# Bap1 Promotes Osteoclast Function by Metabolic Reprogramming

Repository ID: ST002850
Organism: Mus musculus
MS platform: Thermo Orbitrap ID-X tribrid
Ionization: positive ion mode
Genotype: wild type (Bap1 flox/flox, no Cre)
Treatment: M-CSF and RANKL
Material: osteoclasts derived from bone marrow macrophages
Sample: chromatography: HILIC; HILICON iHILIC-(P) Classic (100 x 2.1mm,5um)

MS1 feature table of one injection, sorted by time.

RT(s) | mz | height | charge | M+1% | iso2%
10 | 173.479 | 7.0e4 | - | - | -
12 | 171.113 | 1.5e5 | - | - | -
12 | 127.073 | 4.0e4 | - | - | -
12 | 173.478 | 3.5e4 | - | - | -
12 | 214.144 | 3.2e4 | - | - | -
12 | 239.139 | 3.0e4 | - | - | -
12 | 125.082 | 3.0e4 | - | - | -
12 | 152.071 | 2.8e4 | - | - | -
12 | 152.082 | 2.2e4 | - | - | -
12 | 196.133 | 2.1e4 | - | - | -
12 | 290.269 | 2.1e4 | - | - | -
12 | 195.123 | 2.1e4 | - | - | -
12 | 383.218 | 1.9e4 | - | - | -
12 | 222.149 | 1.8e4 | - | - | -
12 | 114.091 | 1.7e4 | - | - | -
12 | 110.060 | 1.7e4 | - | - | -
12 | 139.087 | 1.7e4 | - | - | -
12 | 194.118 | 1.6e4 | - | - | -
12 | 147.113 | 1.5e4 | - | - | -
12 | 183.102 | 1.5e4 | - | - | -
12 | 96.044 | 1.5e4 | - | - | -
12 | 239.149 | 1.4e4 | - | - | -
12 | 163.133 | 1.3e4 | - | - | -
12 | 120.056 | 1.2e4 | - | - | -
12 | 193.133 | 1.2e4 | - | - | -
12 | 126.077 | 1.1e4 | - | - | -
12 | 135.067 | 1.1e4 | - | - | -
12 | 137.071 | 1.1e4 | - | - | -
12 | 415.211 | 1.1e4 | - | - | -
12 | 128.107 | 1.0e4 | - | - | -
12 | 192.088 | 1.0e4 | - | - | -
12 | 237.148 | 1.0e4 | - | - | -
12 | 109.065 | 9.0e3 | - | - | -
12 | 108.081 | 8.1e3 | - | - | -
14 | 102.128 | 6.8e4 | - | - | -
14 | 170.118 | 3.8e4 | - | - | -
14 | 104.107 | 2.9e4 | - | - | -
14 | 97.065 | 2.9e4 | - | - | -
14 | 228.196 | 2.8e4 | - | - | -
14 | 352.233 | 2.8e4 | - | - | -
14 | 151.087 | 2.4e4 | - | - | -
14 | 129.102 | 2.0e4 | - | - | -
14 | 111.067 | 1.9e4 | - | - | -
14 | 111.080 | 1.9e4 | - | - | -
14 | 95.085 | 1.8e4 | - | - | -
14 | 116.107 | 1.4e4 | - | - | -
14 | 211.133 | 1.1e4 | - | - | -
14 | 272.150 | 1.1e4 | - | - | -
14 | 346.222 | 9.1e3 | - | - | -
14 | 213.113 | 8.5e3 | - | - | -
14 | 153.066 | 7.6e3 | - | - | -
14 | 156.102 | 7.5e3 | - | - | -
14 | 332.186 | 7.0e3 | - | - | -
14 | 177.096 | 6.5e3 | - | - | -
14 | 288.181 | 6.5e3 | - | - | -
14 | 229.143 | 6.1e3 | - | - | -
16 | 93.045 | 1.9e4 | - | - | -
16 | 177.127 | 7.2e3 | - | - | -
16 | 190.097 | 6.7e3 | - | - | -
16 | 139.988 | 6.3e3 | - | - | -
18 | 122.081 | 1.6e4 | - | - | -
18 | 432.238 | 8.5e3 | - | - | -
18 | 645.411 | 7.8e3 | - | - | -
18 | 125.096 | 6.6e3 | - | - | -
18 | 412.254 | 6.5e3 | - | - | -
18 | 297.242 | 6.4e3 | - | - | -
18 | 223.133 | 5.9e3 | - | - | -
18 | 269.136 | 5.7e3 | - | - | -
18 | 278.160 | 5.1e3 | - | - | -
18 | 388.254 | 5.1e3 | - | - | -
18 | 330.139 | 5.1e3 | - | - | -
18 | 105.074 | 3.8e3 | - | - | -
19 | 282.279 | 1.6e4 | - | - | -
19 | 126.055 | 1.5e4 | - | - | -
19 | 329.157 | 1.3e4 | - | - | -
19 | 168.077 | 1.2e4 | - | - | -
19 | 147.984 | 7.3e3 | - | - | -
19 | 124.084 | 6.8e3 | - | - | -
19 | 632.416 | 6.5e3 | - | - | -
19 | 80.049 | 5.6e3 | - | - | -
19 | 329.196 | 5.3e3 | - | - | -
19 | 149.096 | 4.2e3 | - | - | -
21 | 171.113 | 1.5e5 | - | - | -
21 | 114.066 | 1.3e5 | - | - | -
21 | 296.258 | 2.1e4 | - | - | -
21 | 386.254 | 1.5e4 | - | - | -
21 | 129.077 | 1.1e4 | - | - | -
21 | 199.180 | 9.1e3 | - | - | -
21 | 161.096 | 6.7e3 | - | - | -
21 | 279.232 | 5.8e3 | - | - | -
21 | 401.247 | 5.5e3 | - | - | -
21 | 167.101 | 5.4e3 | - | - | -
21 | 573.912 | 5.3e3 | - | - | -
21 | 135.080 | 5.3e3 | - | - | -
21 | 252.159 | 5.3e3 | - | - | -
21 | 378.212 | 3.9e3 | - | - | -
23 | 260.149 | 5.4e3 | - | - | -
23 | 135.092 | 5.1e3 | - | - | -
23 | 191.143 | 4.8e3 | - | - | -
23 | 99.057 | 3.9e3 | - | - | -
25 | 234.077 | 3.0e4 | - | - | -
25 | 186.112 | 9.5e3 | - | - | -
25 | 153.077 | 5.1e3 | - | - | -
25 | 327.179 | 4.5e3 | - | - | -
25 | 87.067 | 4.1e3 | - | - | -
27 | 134.071 | 1.7e4 | - | - | -
27 | 100.051 | 7.1e3 | - | - | -
27 | 147.055 | 6.5e3 | - | - | -
27 | 93.034 | 5.3e3 | - | - | -
27 | 137.065 | 5.1e3 | - | - | -
27 | 127.061 | 5.0e3 | - | - | -
29 | 162.128 | 4.2e3 | - | - | -
31 | 146.980 | 1.4e5 | - | - | -
31 | 104.071 | 9.2e4 | - | - | -
31 | 83.060 | 4.7e4 | - | - | -
31 | 90.055 | 2.2e4 | - | - | -
31 | 343.173 | 7.5e3 | - | - | -
31 | 231.124 | 7.5e3 | - | - | -
31 | 231.143 | 6.1e3 | - | - | -
31 | 130.061 | 6.0e3 | - | - | -
31 | 200.128 | 5.9e3 | - | - | -
31 | 199.152 | 4.8e3 | - | - | -
31 | 434.039 | 4.7e3 | - | - | -
31 | 327.217 | 3.9e3 | - | - | -
33 | 171.113 | 1.5e5 | - | - | -
33 | 138.091 | 1.4e5 | - | - | -
33 | 123.081 | 7.9e4 | - | - | -
33 | 106.053 | 3.1e4 | - | - | -
33 | 151.096 | 1.3e4 | - | - | -
33 | 203.184 | 5.5e3 | - | - | -
33 | 131.081 | 5.1e3 | - | - | -
33 | 172.072 | 4.7e3 | - | - | -
33 | 225.123 | 4.1e3 | - | - | -
33 | 146.118 | 4.1e3 | - | - | -
33 | 74.097 | 4.0e3 | - | - | -
35 | 91.029 | 1.5e5 | - | - | -
35 | 125.071 | 8.7e4 | - | - | -
35 | 99.055 | 6.8e4 | - | - | -
35 | 102.128 | 6.5e4 | 1 | 11 | -
35 | 104.037 | 5.0e4 | - | - | -
35 | 123.092 | 1.3e4 | - | - | -
35 | 143.082 | 1.2e4 | - | - | -
35 | 239.164 | 9.7e3 | - | - | -
35 | 139.112 | 7.8e3 | - | - | -
35 | 283.175 | 6.8e3 | - | - | -
35 | 131.048 | 6.4e3 | - | - | -
35 | 251.164 | 6.1e3 | - | - | -
35 | 366.211 | 5.6e3 | - | - | -
35 | 406.244 | 5.3e3 | - | - | -
35 | 281.175 | 5.2e3 | - | - | -
35 | 291.272 | 3.9e3 | - | - | -
37 | 146.980 | 1.4e5 | - | - | -
37 | 83.061 | 4.2e4 | - | - | -
37 | 230.140 | 4.1e4 | - | - | -
37 | 116.143 | 2.8e4 | - | - | -
37 | 101.060 | 1.2e4 | - | - | -
37 | 318.300 | 6.4e3 | - | - | -
37 | 115.070 | 5.9e3 | - | - | -
37 | 184.133 | 5.9e3 | - | - | -
37 | 82.048 | 5.0e3 | - | - | -
37 | 270.170 | 4.9e3 | - | - | -
37 | 319.166 | 4.8e3 | - | - | -
37 | 112.039 | 4.6e3 | - | - | -
37 | 225.112 | 4.4e3 | - | - | -
37 | 244.154 | 4.2e3 | - | - | -
39 | 141.113 | 4.2e4 | - | - | -
39 | 198.149 | 2.8e4 | - | - | -
39 | 172.116 | 1.5e4 | - | - | -
39 | 151.061 | 8.9e3 | - | - | -
39 | 151.112 | 6.3e3 | - | - | -
39 | 228.123 | 5.9e3 | - | - | -
40 | 104.071 | 9.0e4 | - | - | -
40 | 165.113 | 4.7e4 | 1 | 11 | -
40 | 95.060 | 3.1e4 | - | - | -
40 | 168.066 | 8.5e3 | - | - | -
40 | 237.123 | 7.3e3 | - | - | -
40 | 302.196 | 6.5e3 | - | - | -
40 | 180.138 | 6.2e3 | - | - | -
40 | 268.154 | 5.3e3 | - | - | -
40 | 238.144 | 4.9e3 | - | - | -
42 | 166.097 | 4.8e4 | - | - | -
42 | 248.170 | 8.7e3 | - | - | -
42 | 344.228 | 7.4e3 | - | - | -
42 | 187.108 | 7.0e3 | - | - | -
42 | 127.050 | 5.6e3 | - | - | -
42 | 198.185 | 5.2e3 | - | - | -
44 | 171.113 | 1.5e5 | - | - | -
44 | 81.045 | 4.6e4 | - | - | -
44 | 296.186 | 7.1e3 | - | - | -
44 | 369.227 | 5.2e3 | - | - | -
46 | 104.071 | 8.1e4 | - | - | -
46 | 190.107 | 2.1e4 | - | - | -
46 | 111.080 | 1.6e4 | - | - | -
46 | 92.039 | 1.1e4 | - | - | -
46 | 157.086 | 1.0e4 | - | - | -
46 | 394.243 | 9.0e3 | - | - | -
48 | 400.244 | 2.4e4 | - | - | -
48 | 324.202 | 1.3e4 | - | - | -
48 | 109.101 | 9.7e3 | - | - | -
50 | 864.574 | 2.0e5 | 1 | 57 | -
